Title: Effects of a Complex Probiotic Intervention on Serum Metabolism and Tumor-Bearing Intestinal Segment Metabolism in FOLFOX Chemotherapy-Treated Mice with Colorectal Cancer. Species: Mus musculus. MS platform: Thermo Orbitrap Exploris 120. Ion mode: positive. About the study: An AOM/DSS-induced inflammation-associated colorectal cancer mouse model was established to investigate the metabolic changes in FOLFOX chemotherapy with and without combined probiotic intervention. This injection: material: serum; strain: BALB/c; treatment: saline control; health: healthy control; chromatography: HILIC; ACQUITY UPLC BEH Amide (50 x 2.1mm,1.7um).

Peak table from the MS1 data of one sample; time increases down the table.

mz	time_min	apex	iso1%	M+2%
570.847	3.45	9.2e5	-	-
698.795	3.45	8.4e5	-	-
402.882	3.45	8.3e5	-	-
654.829	3.45	7.7e5	16	-
486.864	3.45	7.6e5	-	-
738.812	3.45	5.6e5	22	-
632.848	3.45	4.8e5	-	-
760.793	3.45	4.7e5	-	-
658.775	3.45	4.6e5	-	-
990.759	3.45	4.3e5	-	-
592.803	3.45	3.8e5	-	-
884.790	3.45	3.8e5	31	-
125.021	3.45	3.6e5	-	-
968.777	3.45	3.5e5	31	-
800.808	3.45	3.4e5	-	-
1052.760	3.45	3.4e5	-	-
266.097	3.45	3.3e5	-	-
844.776	3.45	3.2e5	-	-
864.786	3.45	3.1e5	-	-
548.865	3.45	2.9e5	-	-
826.739	3.45	2.8e5	-	-
1012.741	3.45	2.6e5	-	-
959.758	3.45	2.4e5	-	-
1158.724	3.45	2.3e5	-	-
749.802	3.45	2.3e5	-	-
950.740	3.45	2.2e5	-	-
1034.722	3.45	2.2e5	-	-
791.793	3.45	2.1e5	-	-
833.785	3.45	2.1e5	-	-
1001.751	3.45	2.0e5	-	-
853.794	3.45	2.0e5	-	-
917.768	3.45	2.0e5	-	-
1096.722	3.45	1.9e5	-	-
526.884	3.45	1.9e5	-	-
276.914	3.45	1.8e5	-	-
937.777	3.45	1.7e5	-	-
875.775	3.45	1.6e5	-	-
979.768	3.45	1.5e5	-	-
769.811	3.45	1.4e5	-	-
674.802	3.45	1.4e5	-	-
966.798	3.45	1.4e5	-	-
685.829	3.45	1.4e5	-	-
507.862	3.45	1.2e5	-	-
727.821	3.45	1.0e5	-	-
217.105	3.45	9.5e4	-	-
1127.721	3.45	9.4e4	-	-
332.895	3.45	8.6e4	-	-
949.266	3.45	8.4e4	-	-
184.920	3.45	7.5e4	-	-
1072.762	3.45	7.3e4	-	-
103.039	3.46	7.2e5	-	-
163.110	3.46	7.0e5	-	-
906.776	3.46	6.6e5	26	-
822.791	3.46	5.6e5	20	-
118.061	3.46	5.1e5	-	-
319.895	3.46	4.6e5	-	-
928.755	3.46	4.3e5	-	-
696.816	3.46	3.4e5	-	-
359.888	3.46	3.3e5	-	-
358.893	3.46	3.1e5	-	-
1074.742	3.46	2.8e5	-	-
948.768	3.46	2.7e5	-	-
425.859	3.46	2.6e5	-	-
1136.743	3.46	2.4e5	-	-
465.852	3.46	1.9e5	-	-
1032.749	3.46	1.7e5	-	-
302.974	3.46	1.7e5	-	-
895.786	3.46	1.6e5	-	-
85.028	3.46	1.6e5	-	-
531.825	3.46	1.5e5	-	-
401.898	3.46	1.5e5	-	-
1085.732	3.46	1.3e5	-	-
1054.731	3.46	1.3e5	-	-
250.892	3.46	1.3e5	-	-
1021.758	3.46	1.2e5	-	-
1050.779	3.46	1.2e5	-	-
1180.703	3.46	9.4e4	-	-
991.258	3.46	9.1e4	-	-
865.285	3.46	9.0e4	-	-
960.258	3.46	8.5e4	-	-
290.884	3.47	1.8e5	-	-
610.184	3.47	1.4e5	-	-
356.856	3.47	1.3e5	-	-
203.139	3.48	4.1e5	-	-
462.821	3.48	7.1e4	-	-
173.071	3.50	1.4e5	-	-
275.277	3.50	7.3e4	-	-
204.134	3.50	7.3e4	-	-
116.082	3.51	2.5e6	4	-
99.055	3.51	9.6e5	-	-
76.076	3.51	7.2e5	-	-
414.042	3.51	3.7e5	-	-
354.021	3.51	2.8e5	-	-
85.132	3.51	2.7e5	-	-
204.123	3.51	2.4e5	-	-
180.978	3.51	2.1e5	-	-
330.191	3.51	2.1e5	-	-
198.124	3.51	1.8e5	-	-
125.082	3.51	1.2e5	-	-
132.083	3.51	1.1e5	-	-
170.033	3.51	9.7e4	-	-
109.076	3.51	6.3e4	-	-
144.102	3.52	2.3e6	7	-
310.057	3.52	2.2e6	-	-
332.039	3.52	1.5e6	-	-
270.064	3.52	9.8e5	-	-
130.098	3.52	8.8e5	6	-
104.107	3.52	6.4e5	-	-
143.082	3.52	3.1e5	-	-
197.090	3.52	2.7e5	-	-
126.022	3.52	2.3e5	-	-
255.098	3.52	2.3e5	-	-
438.003	3.52	2.1e5	-	-
273.181	3.52	1.6e5	-	-
344.207	3.52	1.4e5	-	-
123.055	3.52	1.3e5	-	-
203.053	3.52	1.2e5	-	-
132.082	3.52	1.2e5	-	-
160.133	3.52	1.0e5	-	-
153.063	3.52	8.5e4	-	-
187.108	3.52	8.1e4	-	-
259.092	3.52	7.2e4	-	-
173.128	3.52	6.0e4	-	-
129.066	3.53	2.0e6	6	-
175.108	3.53	4.3e5	-	-
365.105	3.53	3.4e5	-	-
111.055	3.53	3.3e5	-	-
70.065	3.53	3.0e5	-	-
261.144	3.53	1.3e5	-	-
99.092	3.53	1.2e5	-	-
75.055	3.53	1.2e5	-	-
199.119	3.53	1.1e5	-	-
157.097	3.53	7.8e4	-	-
71.060	3.55	1.6e5	-	-
85.076	3.55	1.1e5	-	-
190.098	3.55	1.1e5	-	-
124.087	3.55	8.0e4	-	-
158.165	3.55	7.4e4	-	-
156.102	3.56	4.2e5	-	-
143.118	3.56	4.0e5	-	-
278.076	3.56	3.6e5	9	-
367.143	3.56	3.0e5	-	-
143.093	3.56	2.3e5	-	-
181.029	3.56	2.0e5	-	-
246.134	3.56	2.0e5	-	-
131.082	3.56	1.3e5	-	-
256.094	3.57	1.1e6	10	-
190.144	3.57	3.3e5	-	-
132.066	3.57	2.7e5	-	-
231.145	3.57	2.6e5	-	-
197.103	3.57	1.8e5	-	-
158.013	3.57	1.5e5	-	-
127.098	3.57	1.4e5	-	-
429.210	3.57	1.1e5	-	-
84.081	3.57	1.1e5	-	-
180.102	3.57	8.2e4	-	-
316.188	3.57	6.8e4	-	-
281.150	3.59	8.6e5	15	-
188.176	3.59	1.9e5	-	-
250.178	3.59	1.7e5	-	-
173.103	3.59	1.5e5	-	-
103.050	3.59	1.3e5	-	-
160.097	3.59	1.3e5	-	-
406.132	3.59	1.2e5	-	-
351.182	3.59	7.7e4	-	-
89.071	3.59	7.5e4	-	-
164.029	3.59	6.4e4	-	-
117.066	3.60	1.1e6	7	-
122.076	3.60	5.8e5	-	-
121.079	3.60	1.8e5	-	-
215.139	3.60	1.7e5	-	-
87.055	3.60	1.1e5	-	-
194.102	3.60	9.6e4	-	-
198.112	3.60	9.4e4	-	-
192.102	3.60	8.9e4	-	-
200.103	3.60	7.7e4	-	-
114.077	3.60	7.1e4	-	-
151.062	3.60	6.0e4	-	-
347.150	3.60	5.9e4	-	-
96.044	3.60	5.8e4	-	-
142.086	3.60	5.8e4	-	-
112.087	3.61	1.4e6	7	-
160.108	3.61	1.3e6	-	-
279.051	3.61	7.1e5	-	-
170.025	3.61	3.4e5	-	-
204.003	3.61	3.3e5	-	-
224.068	3.61	3.3e5	-	-
88.022	3.61	2.7e5	-	-
120.011	3.61	2.2e5	-	-
95.060	3.61	1.7e5	-	-
102.066	3.61	1.4e5	-	-
184.073	3.61	1.3e5	-	-
185.999	3.61	1.3e5	-	-
74.006	3.61	1.3e5	-	-
92.037	3.61	7.4e4	-	-
202.180	3.61	7.2e4	-	-
280.162	3.61	6.4e4	-	-
294.050	3.61	6.0e4	-	-
86.060	3.62	3.1e6	4	-
330.191	3.62	6.2e5	-	-
189.160	3.62	1.9e5	-	-
88.047	3.62	1.7e5	-	-
188.082	3.62	1.4e5	-	-
214.112	3.62	9.8e4	-	-
80.050	3.62	6.3e4	-	-
142.035	3.62	5.8e4	-	-
93.082	3.64	2.4e6	-	-
92.098	3.64	1.9e6	-	-
109.102	3.64	1.3e5	-	-
73.059	3.64	1.0e5	-	-
202.071	3.64	6.4e4	-	-
241.155	3.65	2.5e6	13	-
174.087	3.65	1.2e6	8	-
276.155	3.65	5.3e5	-	-
231.170	3.65	5.3e5	-	-
281.150	3.65	5.1e5	-	-
216.134	3.65	2.9e5	-	-
145.109	3.65	2.6e5	-	-
189.123	3.65	2.2e5	-	-
128.082	3.65	1.6e5	-	-
276.196	3.65	1.2e5	-	-
217.155	3.65	9.8e4	-	-
365.106	3.65	8.1e4	-	-
209.128	3.65	8.0e4	-	-
196.097	3.65	6.0e4	-	-
338.342	3.65	6.0e4	-	-
318.191	3.66	2.1e6	15	-
283.084	3.66	1.1e6	-	-
244.075	3.66	7.8e5	-	-
261.102	3.66	4.2e5	-	-
220.106	3.66	3.6e5	-	-
184.133	3.66	2.6e5	-	-
299.058	3.66	2.4e5	-	-
132.113	3.66	1.5e5	-	-
157.061	3.66	1.3e5	-	-
98.071	3.66	1.2e5	-	-
266.173	3.66	9.2e4	-	-
145.097	3.66	8.5e4	-	-
76.039	3.66	8.1e4	-	-
125.107	3.66	7.8e4	-	-
155.045	3.66	7.3e4	-	-
243.170	3.66	7.1e4	-	-
96.056	3.66	6.6e4	-	-
289.176	3.66	5.9e4	-	-
120.066	3.68	1.3e6	5	-
257.161	3.68	1.5e5	-	-
166.086	3.68	1.3e5	-	-
115.087	3.68	1.2e5	-	-
152.071	3.68	1.1e5	-	-
141.077	3.68	9.8e4	-	-
379.008	3.68	8.7e4	-	-
139.062	3.68	8.7e4	-	-
158.154	3.68	7.2e4	-	-
272.126	3.68	7.0e4	-	-
358.979	3.68	6.0e4	-	-
110.060	3.68	5.7e4	-	-
145.061	3.68	5.7e4	-	-
84.044	3.69	1.9e6	5	-
166.053	3.69	6.2e5	5	-
297.144	3.69	5.9e5	-	-
262.129	3.69	5.6e5	-	-
171.113	3.69	1.9e5	-	-
188.035	3.69	1.7e5	-	-
661.333	3.69	1.1e5	-	-
197.140	3.69	1.1e5	-	-
318.987	3.69	1.1e5	-	-
186.149	3.69	9.9e4	-	-
147.067	3.69	9.8e4	-	-
137.107	3.69	9.5e4	-	-
188.128	3.69	7.0e4	-	-
136.062	3.69	6.2e4	-	-
110.071	3.69	6.2e4	-	-
226.180	3.69	5.8e4	-	-
169.058	3.70	2.8e6	5	-
176.128	3.70	2.0e6	-	-
156.077	3.70	5.4e5	9	-
185.032	3.70	5.1e5	-	-
101.071	3.70	5.0e5	-	-
203.114	3.70	3.9e5	-	-
359.125	3.70	3.4e5	-	-
174.149	3.70	3.3e5	-	-
151.048	3.70	3.2e5	-	-
182.081	3.70	2.8e5	-	-
152.032	3.70	2.5e5	-	-
253.015	3.70	2.1e5	-	-
122.081	3.70	2.0e5	-	-
430.162	3.70	1.5e5	-	-
228.196	3.70	1.3e5	-	-
213.022	3.70	1.3e5	-	-
133.097	3.70	1.3e5	-	-
106.086	3.70	1.2e5	-	-
140.118	3.70	1.2e5	-	-
213.066	3.70	1.2e5	-	-
288.087	3.70	1.1e5	-	-
188.103	3.70	1.1e5	-	-
125.071	3.70	9.4e4	-	-
81.045	3.70	9.1e4	-	-
281.048	3.70	8.4e4	-	-
273.043	3.70	7.7e4	-	-
295.025	3.70	7.7e4	-	-
314.160	3.70	7.3e4	-	-
163.050	3.70	7.1e4	-	-
189.135	3.70	7.0e4	-	-
203.139	3.70	5.9e4	-	-
276.018	3.70	5.8e4	-	-
150.058	3.70	5.8e4	-	-
170.129	3.70	5.7e4	-	-
191.040	3.72	1.2e6	6	-
316.176	3.72	7.7e5	-	-
214.107	3.72	3.7e5	-	-
190.119	3.72	2.6e5	-	-
359.092	3.72	2.2e5	-	-
207.014	3.72	7.7e4	-	-
444.069	3.72	7.2e4	-	-
448.143	3.73	2.2e6	17	-
132.102	3.73	1.3e6	-	-
118.086	3.73	5.4e5	-	-
140.002	3.73	4.4e5	-	-
360.201	3.73	4.0e5	-	-
161.130	3.73	3.2e5	-	-
297.069	3.74	1.5e6	-	-
298.064	3.74	1.0e6	-	-
101.060	3.74	2.3e5	-	-
172.133	3.74	1.9e5	-	-
247.128	3.74	1.4e5	-	-
614.484	3.74	1.1e5	-	-
705.245	3.75	1.9e6	22	-
125.000	3.75	1.8e6	-	-
621.220	3.75	1.1e6	-	-
283.110	3.75	9.5e5	-	-
579.683	3.75	8.9e5	41	-
619.196	3.75	7.2e5	-	-
559.177	3.75	7.1e5	-	-
240.099	3.75	6.3e5	-	-
408.643	3.75	5.3e5	-	-
124.997	3.75	5.1e5	-	-
71.072	3.75	5.0e5	-	-
385.124	3.75	4.5e5	-	-
98.985	3.75	4.2e5	-	-
98.982	3.75	3.2e5	-	-
71.073	3.75	2.4e5	-	-
198.974	3.75	2.2e5	-	-
621.177	3.75	1.9e5	-	-
758.222	3.75	1.7e5	-	-
482.405	3.75	1.4e5	-	-
570.458	3.75	1.3e5	-	-
98.975	3.75	1.0e5	-	-
221.018	3.76	3.3e6	7	-
483.187	3.76	2.9e6	17	-
336.087	3.76	2.9e6	11	-
404.131	3.76	2.3e6	15	-
530.187	3.76	2.2e6	34	-
521.181	3.76	1.9e6	37	-
384.066	3.76	1.9e6	12	-
622.173	3.76	1.9e6	16	-
501.197	3.76	1.7e6	20	-
386.120	3.76	1.4e6	15	-
730.245	3.76	1.1e6	-	-
539.155	3.76	1.0e6	-	-
261.605	3.76	1.0e6	-	-
426.113	3.76	7.6e5	-	-
383.070	3.76	4.9e5	-	-
86.097	3.76	4.7e5	-	-
86.095	3.76	4.5e5	-	-
403.135	3.76	4.4e5	-	-
344.073	3.76	3.1e5	-	-
166.063	3.76	3.0e5	-	-
167.010	3.76	2.5e5	-	-
368.109	3.76	2.5e5	-	-
147.070	3.76	2.3e5	-	-
302.073	3.76	2.2e5	-	-
684.204	3.76	1.8e5	-	-
70.023	3.76	1.6e5	-	-
318.077	3.76	1.5e5	-	-
425.116	3.76	1.4e5	-	-
611.186	3.76	1.2e5	-	-
521.143	3.77	1.7e6	15	-
189.123	3.77	1.4e6	-	-
473.143	3.77	1.3e6	-	-
491.153	3.77	8.6e5	-	-
432.222	3.77	7.3e5	-	-
360.124	3.77	4.0e5	-	-
440.061	3.77	3.8e5	-	-
420.100	3.77	3.6e5	-	-
244.095	3.77	3.3e5	-	-
225.100	3.77	3.2e5	-	-
227.081	3.77	2.4e5	-	-
685.204	3.77	1.5e5	-	-
266.076	3.79	1.5e6	-	-
188.992	3.79	7.4e5	-	-
400.196	3.79	6.4e5	-	-
282.050	3.79	5.9e5	-	-
416.117	3.79	4.5e5	-	-
365.070	3.79	4.2e5	-	-
434.128	3.79	1.8e5	-	-
217.155	3.79	1.5e5	-	-
148.080	3.80	1.0e6	12	-
191.040	3.80	7.0e5	-	-
225.207	3.80	4.5e5	-	-
175.108	3.80	3.1e5	-	-
